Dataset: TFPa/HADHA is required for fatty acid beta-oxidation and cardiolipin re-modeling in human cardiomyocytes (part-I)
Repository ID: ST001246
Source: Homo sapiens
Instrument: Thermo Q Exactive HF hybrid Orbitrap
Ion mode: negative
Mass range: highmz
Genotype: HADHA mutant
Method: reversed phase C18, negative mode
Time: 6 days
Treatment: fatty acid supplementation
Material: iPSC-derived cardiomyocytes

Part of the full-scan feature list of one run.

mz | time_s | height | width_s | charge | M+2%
1547.237 | 746 | 2.4e4 | 9 | - | -
1851.562 | 746 | 2.2e4 | 13 | - | -
1261.290 | 746 | 2.2e4 | 4 | - | -
1474.563 | 746 | 2.0e4 | 4 | 1 | -
1370.386 | 746 | 2.0e4 | 6 | - | -
1421.520 | 746 | 1.8e4 | 6 | - | -
1505.195 | 746 | 1.8e4 | 5 | - | -
1463.567 | 746 | 1.8e4 | 5 | - | -
1377.456 | 746 | 1.8e4 | 6 | - | -
1380.398 | 746 | 1.7e4 | 4 | - | -
1411.425 | 746 | 1.5e4 | 6 | - | -
1439.459 | 746 | 1.5e4 | 5 | - | -
1800.498 | 746 | 1.5e4 | 10 | - | -
1727.356 | 746 | 2.2e4 | 24 | - | -
1426.448 | 746 | 1.8e4 | 8 | - | -
1310.372 | 746 | 1.8e4 | 2 | 1 | -
1225.326 | 747 | 7.4e4 | 4 | - | -
1326.359 | 747 | 5.5e4 | 5 | 1 | -
1258.290 | 747 | 5.3e4 | 5 | - | -
1726.878 | 747 | 4.5e4 | 6 | - | -
1728.887 | 747 | 4.3e4 | 7 | 1 | -
1290.302 | 747 | 4.0e4 | 3 | 1 | 34
1260.293 | 747 | 3.9e4 | 4 | - | -
1305.320 | 747 | 2.6e4 | 4 | - | -
1698.848 | 747 | 2.1e4 | 8 | - | -
1548.231 | 747 | 2.1e4 | 7 | - | -
1378.467 | 747 | 2.1e4 | 7 | - | -
1276.286 | 747 | 2.0e4 | 4 | 1 | -
1247.277 | 747 | 1.9e4 | 4 | - | -
1581.338 | 747 | 1.7e4 | 7 | - | -
1339.399 | 747 | 1.7e4 | 2 | - | -
1371.391 | 747 | 1.7e4 | 6 | - | -
1715.879 | 747 | 1.5e4 | 8 | - | -
1376.453 | 747 | 1.7e4 | 5 | - | -
1462.561 | 747 | 1.9e4 | 8 | - | -
1409.438 | 747 | 1.6e4 | 4 | - | -
1259.295 | 747 | 4.8e4 | 4 | - | -
1304.318 | 747 | 3.1e4 | 4 | - | -
1504.206 | 747 | 2.8e4 | 4 | - | -
1273.309 | 747 | 2.7e4 | 6 | 1 | -
1868.573 | 747 | 2.3e4 | 12 | - | -
1981.663 | 747 | 2.3e4 | 14 | - | -
1516.612 | 747 | 1.9e4 | 4 | 1 | -
1468.493 | 747 | 1.9e4 | 8 | - | -
1226.328 | 747 | 1.8e4 | 4 | - | -
1351.427 | 747 | 1.7e4 | 2 | - | -
1325.392 | 748 | 1.6e4 | 4 | - | -
1554.579 | 748 | 1.6e4 | 3 | 1 | -
1339.407 | 748 | 2.0e4 | 2 | - | -
1362.269 | 748 | 2.0e4 | 2 | - | -
1340.374 | 748 | 4.4e4 | 4 | - | -
1352.419 | 748 | 2.3e4 | 3 | - | -
1408.436 | 748 | 1.5e4 | 4 | - | -
1405.488 | 748 | 1.5e4 | 5 | - | -
1771.942 | 748 | 1.7e4 | 7 | - | -
1300.336 | 749 | 7.0e4 | 4 | 1 | 58
1286.320 | 749 | 6.8e4 | 5 | 1 | 61
1354.391 | 749 | 6.4e4 | 4 | 1 | 85
1328.366 | 749 | 6.1e4 | 6 | - | -
1368.404 | 749 | 5.4e4 | 5 | 1 | -
1341.377 | 749 | 5.4e4 | 5 | - | -
1314.350 | 749 | 5.0e4 | 6 | 1 | 44
1332.349 | 749 | 4.4e4 | 4 | 1 | 40
1382.420 | 749 | 4.3e4 | 4 | - | -
1754.911 | 749 | 3.8e4 | 7 | 1 | 95
1346.366 | 749 | 3.8e4 | 4 | 1 | -
1544.245 | 749 | 3.6e4 | 25 | - | -
1768.926 | 749 | 3.6e4 | 7 | 1 | 103
1546.250 | 749 | 3.4e4 | 5 | - | -
1867.571 | 749 | 3.2e4 | 20 | - | -
1518.624 | 749 | 2.9e4 | 4 | 1 | 36
1318.332 | 749 | 2.8e4 | 3 | 1 | -
1479.990 | 749 | 2.7e4 | 59 | - | -
1559.662 | 749 | 2.7e4 | 3 | - | -
1590.286 | 749 | 2.6e4 | 13 | - | -
1477.580 | 749 | 2.5e4 | 8 | - | -
1502.195 | 749 | 2.5e4 | 3 | - | -
1419.503 | 749 | 2.3e4 | 4 | - | -
1338.402 | 749 | 2.3e4 | 3 | - | -
1490.595 | 749 | 2.3e4 | 6 | 1 | -
1363.275 | 749 | 2.3e4 | 2 | - | -
1532.643 | 749 | 2.3e4 | 5 | - | -
1740.895 | 749 | 2.2e4 | 6 | 1 | 100
1495.520 | 749 | 2.0e4 | 5 | - | -
1982.665 | 749 | 2.0e4 | 16 | 1 | 42
1489.198 | 749 | 1.8e4 | 2 | - | -
1467.489 | 749 | 1.8e4 | 6 | - | -
1504.607 | 749 | 1.8e4 | 8 | 1 | 55
1353.422 | 749 | 1.8e4 | 4 | - | -
1366.434 | 749 | 1.8e4 | 3 | 1 | -
1859.964 | 749 | 1.8e4 | 7 | - | -
1407.496 | 749 | 1.7e4 | 3 | - | -
1437.470 | 749 | 1.5e4 | 2 | - | -
1451.481 | 749 | 1.6e4 | 4 | - | -
1380.450 | 750 | 2.5e4 | 4 | 1 | -
1396.439 | 750 | 5.7e4 | 5 | 1 | -
1383.421 | 750 | 5.0e4 | 4 | - | -
1410.451 | 750 | 4.5e4 | 5 | - | -
1374.395 | 750 | 3.3e4 | 4 | - | -
1394.466 | 750 | 1.8e4 | 3 | - | -
1558.661 | 750 | 1.8e4 | 4 | - | -
1508.534 | 750 | 1.7e4 | 6 | - | -
1361.381 | 750 | 1.6e4 | 4 | - | -
1533.647 | 750 | 2.1e4 | 6 | 1 | -
1560.671 | 750 | 2.1e4 | 5 | - | -
1280.385 | 750 | 9.1e4 | 4 | - | -
1331.363 | 750 | 2.2e4 | 6 | - | -
1395.299 | 750 | 4.0e4 | 2 | - | -
1381.286 | 751 | 2.0e4 | 2 | 1 | -
1411.455 | 751 | 5.1e4 | 6 | - | -
1343.388 | 751 | 4.6e4 | 4 | 1 | 50
1329.372 | 751 | 4.2e4 | 4 | 1 | -
1394.296 | 751 | 4.1e4 | 2 | - | -
1375.397 | 751 | 3.0e4 | 4 | 1 | -
1281.390 | 751 | 2.9e4 | 4 | 1 | 41
1388.412 | 751 | 2.6e4 | 4 | 1 | -
1360.378 | 751 | 2.3e4 | 4 | - | -
1396.304 | 751 | 2.2e4 | 2 | - | -
1422.495 | 751 | 1.9e4 | 4 | 1 | -
1380.284 | 751 | 1.9e4 | 2 | - | -
1601.710 | 751 | 1.7e4 | 3 | - | -
1408.484 | 751 | 1.6e4 | 4 | 1 | -
1561.673 | 751 | 1.6e4 | 9 | - | -
1482.516 | 751 | 1.5e4 | 5 | - | -
1438.486 | 752 | 6.0e4 | 4 | 1 | 69
1370.412 | 752 | 5.4e4 | 5 | 1 | 61
1342.382 | 752 | 5.3e4 | 5 | - | -
1398.442 | 752 | 4.1e4 | 6 | 1 | 46
1384.426 | 752 | 4.1e4 | 6 | 1 | 72
1452.498 | 752 | 4.1e4 | 5 | 1 | -
1424.467 | 752 | 3.6e4 | 4 | 1 | -
1850.561 | 752 | 3.4e4 | 16 | - | -
1416.443 | 752 | 3.0e4 | 4 | 1 | 45
1796.959 | 752 | 3.0e4 | 8 | 1 | 107
1810.974 | 752 | 2.8e4 | 7 | 1 | 96
1357.400 | 752 | 2.8e4 | 5 | 1 | -
1296.403 | 752 | 2.4e4 | 4 | 1 | -
1574.690 | 752 | 2.1e4 | 5 | 1 | -
1402.425 | 752 | 1.9e4 | 4 | - | -
1415.457 | 752 | 1.8e4 | 7 | - | -
1602.719 | 752 | 1.8e4 | 6 | 1 | 41
1537.567 | 752 | 1.8e4 | 7 | - | -
1436.507 | 752 | 1.7e4 | 4 | - | -
1524.555 | 752 | 1.6e4 | 9 | - | -
1430.461 | 752 | 2.5e4 | 4 | - | -
1412.459 | 753 | 4.1e4 | 7 | - | -
1338.449 | 753 | 2.1e4 | 4 | 1 | -
1426.472 | 754 | 3.8e4 | 7 | - | -
1466.517 | 754 | 3.0e4 | 4 | - | -
1428.473 | 754 | 2.3e4 | 6 | 1 | -
1431.462 | 754 | 2.0e4 | 4 | - | -
1465.527 | 754 | 1.7e4 | 8 | - | -
1480.533 | 754 | 4.2e4 | 5 | 1 | -
1324.427 | 754 | 1.8e4 | 4 | - | -
1464.542 | 754 | 1.6e4 | 4 | - | -
1467.516 | 754 | 3.5e4 | 5 | - | -
1413.464 | 754 | 3.3e4 | 5 | 1 | -
1494.545 | 754 | 3.1e4 | 6 | - | -
1482.538 | 754 | 3.1e4 | 7 | - | -
1458.491 | 754 | 2.1e4 | 4 | - | -
1427.478 | 754 | 2.8e4 | 4 | - | -
1536.594 | 756 | 2.6e4 | 6 | - | -
1472.508 | 756 | 2.0e4 | 4 | - | -
1380.495 | 756 | 1.9e4 | 4 | - | -
1454.505 | 756 | 3.6e4 | 7 | 1 | -
1459.491 | 756 | 2.0e4 | 4 | - | -
1495.549 | 756 | 3.7e4 | 6 | - | -
1508.564 | 756 | 3.1e4 | 5 | 1 | -
1404.518 | 756 | 1.1e5 | 4 | 1 | 56
1522.581 | 756 | 4.0e4 | 4 | 1 | 74
1468.518 | 756 | 3.5e4 | 6 | 1 | -
1839.007 | 756 | 2.2e4 | 6 | 1 | 92
1483.539 | 756 | 2.1e4 | 6 | 1 | -
1441.492 | 756 | 2.1e4 | 8 | 1 | 46
1473.507 | 756 | 1.9e4 | 4 | - | -
1421.545 | 756 | 4.2e4 | 4 | - | -
1853.022 | 756 | 2.1e4 | 6 | 1 | 106
1500.536 | 756 | 2.0e4 | 5 | - | -
1501.538 | 757 | 2.0e4 | 4 | - | -
1446.566 | 757 | 7.7e4 | 5 | 1 | 61
1496.552 | 757 | 3.7e4 | 6 | 1 | 54
1564.627 | 757 | 3.1e4 | 5 | 1 | 71
1537.597 | 757 | 3.0e4 | 6 | 1 | -
1510.566 | 757 | 2.6e4 | 7 | - | -
1550.613 | 757 | 2.6e4 | 4 | 1 | -
1470.521 | 757 | 2.3e4 | 6 | 1 | -
1514.554 | 757 | 2.0e4 | 4 | 1 | -
1422.544 | 757 | 1.9e4 | 4 | 1 | -
1896.072 | 757 | 1.8e4 | 5 | 1 | 45
1525.584 | 757 | 1.6e4 | 8 | - | -
1382.453 | 757 | 1.5e4 | 3 | - | -
1578.641 | 758 | 2.3e4 | 5 | 1 | -
1512.567 | 758 | 1.7e4 | 6 | - | -
1511.571 | 758 | 2.2e4 | 5 | - | -
1552.614 | 758 | 1.9e4 | 6 | - | -
1449.576 | 758 | 1.8e4 | 5 | 1 | -
1539.602 | 758 | 1.7e4 | 6 | 1 | -
1580.645 | 759 | 1.6e4 | 6 | - | -
1606.672 | 759 | 2.1e4 | 5 | - | -
1593.661 | 759 | 1.8e4 | 4 | - | -
1542.585 | 759 | 1.8e4 | 5 | - | -
1476.603 | 760 | 8.9e4 | 4 | 1 | -
1490.618 | 760 | 3.2e4 | 4 | 1 | -
1607.676 | 760 | 2.2e4 | 4 | 1 | -
1502.628 | 760 | 7.1e4 | 3 | 1 | 70
1516.644 | 760 | 5.9e4 | 3 | 1 | 78
1488.613 | 760 | 4.5e4 | 3 | 1 | -
1592.659 | 760 | 1.8e4 | 5 | - | -
1531.664 | 761 | 1.5e4 | 2 | 1 | 30
